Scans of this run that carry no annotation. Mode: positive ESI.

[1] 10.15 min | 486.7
m/z	int
317.5	0.36
327.4	0.33
331.5	0.32
345.5	0.45
359.5	0.47
377.5	0.54
387.5	0.31
391.6	0.40
405.6	0.62
409.6	0.37
419.6	0.47
419.6	0.38
437.6	1.00
437.7	0.33
438.6	0.34
451.6	0.30
451.7	0.30
469.7	0.36

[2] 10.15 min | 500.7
m/z	int
313.5	0.15
331.5	0.15
341.5	0.19
359.5	0.15
373.5	0.22
391.6	0.23
401.6	0.16
405.6	0.22
419.6	0.29
423.6	0.16
433.6	0.37
434.6	0.15
451.6	0.24
451.6	0.53
452.6	0.25
465.7	0.17
483.7	0.17
500.8	1.00

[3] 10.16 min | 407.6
m/z	int
81.2	0.06
95.2	0.21
107.2	0.07
121.2	0.08
149.2	0.11
179.2	0.10
291.5	0.05
315.5	0.06
323.6	0.34
329.5	0.06
357.5	0.07
375.6	0.07
391.6	0.06
407.6	0.11
407.6	0.13
407.6	1.00

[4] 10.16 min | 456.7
m/z	int
289.4	0.28
303.4	0.27
317.5	0.33
331.5	0.42
349.5	0.28
349.5	0.42
359.5	0.38
363.5	0.39
367.5	0.32
377.5	0.48
381.6	0.32
391.6	0.69
409.6	0.45
409.6	1.00
423.6	0.50
423.7	0.21
441.6	0.37

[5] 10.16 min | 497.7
m/z	int
81.2	0.17
93.2	0.20
95.2	0.12
107.2	0.13
119.2	0.14
121.2	0.11
133.2	0.12
137.2	0.11
147.3	0.13
289.5	0.19
321.6	0.15
417.6	0.11
421.6	0.11
431.6	0.13
449.6	0.29
463.7	0.15
481.7	0.17
497.7	1.00

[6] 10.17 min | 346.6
m/z	int
149.2	0.33
167.3	0.11
195.3	0.10
202.3	0.37
212.4	0.71
219.4	0.20
227.3	0.13
229.3	0.11
247.4	0.95
248.4	0.13
262.4	0.52
265.4	0.35
279.4	1.00
280.4	0.17
296.5	0.10
346.5	0.20

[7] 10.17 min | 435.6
m/z	int
283.4	0.21
297.4	0.18
325.5	0.19
341.5	0.21
343.5	0.29
357.5	0.22
359.5	0.18
375.6	0.18
385.5	0.20
387.5	0.18
387.6	0.21
401.6	0.24
403.6	0.33
419.6	0.29
435.6	0.30
435.6	1.00
435.7	0.24
435.8	0.30

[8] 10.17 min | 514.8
m/z	int
173.5	0.44
373.5	0.43
387.6	0.60
405.6	0.51
405.6	0.51
415.6	0.44
419.6	0.52
433.6	0.44
433.6	0.79
437.6	0.41
447.6	0.50
447.6	1.00
465.6	0.99
465.7	0.85
466.6	0.47
466.7	0.43
479.7	0.74
497.7	0.58

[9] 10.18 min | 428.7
m/z	int
241.4	0.22
259.4	0.26
273.4	0.28
287.4	0.30
301.4	0.40
319.5	0.43
329.5	0.32
333.5	0.43
337.5	0.23
347.5	0.47
351.5	0.34
361.5	0.55
379.5	0.24
379.6	1.00
393.6	0.40
411.6	0.47

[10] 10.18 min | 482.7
m/z	int
313.5	0.33
341.5	0.26
355.5	0.32
373.5	0.49
387.6	0.40
391.6	0.35
401.6	0.39
405.6	0.44
415.6	0.45
415.6	0.37
433.6	0.27
433.6	1.00
433.7	0.38
434.6	0.26
447.6	0.47
447.7	0.43
465.7	0.64
465.7	0.38

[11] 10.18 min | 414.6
m/z	int
173.5	0.25
217.3	0.23
245.4	0.31
259.4	0.34
273.4	0.34
277.4	0.25
287.4	0.46
305.4	0.55
319.5	0.46
333.5	0.43
337.5	0.42
347.5	0.48
365.5	1.00
365.6	0.27
379.6	0.37
397.6	0.45

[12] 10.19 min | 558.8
m/z	int
173.5	0.80
357.5	0.36
399.5	0.49
417.6	0.52
431.6	0.35
449.6	0.76
459.6	0.48
459.7	0.39
477.6	0.78
491.7	0.74
491.7	0.50
509.7	0.58
509.7	0.94
510.7	0.66
523.7	0.46
523.8	0.54
524.7	0.36
558.9	1.00

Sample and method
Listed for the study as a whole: Synechococcus, environmental samples
Mass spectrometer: Orbitrap ID-X
Study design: Interlaboratory comparison of LC-MS analysis of marine dissolved organic matter and algal extracts. Samples include algal extracts (A), a mixture (M), and dilutions/mixtures thereof, with blanks and QC mixes measured in triplicate in positive mode.
Extract: PPL solid-phase extraction
Method: Orbitrap ID-X, positive mode, MS2
Study: DOM Interlab-LCMS 2021 - lab13
Keywords: DOM, Interlab study
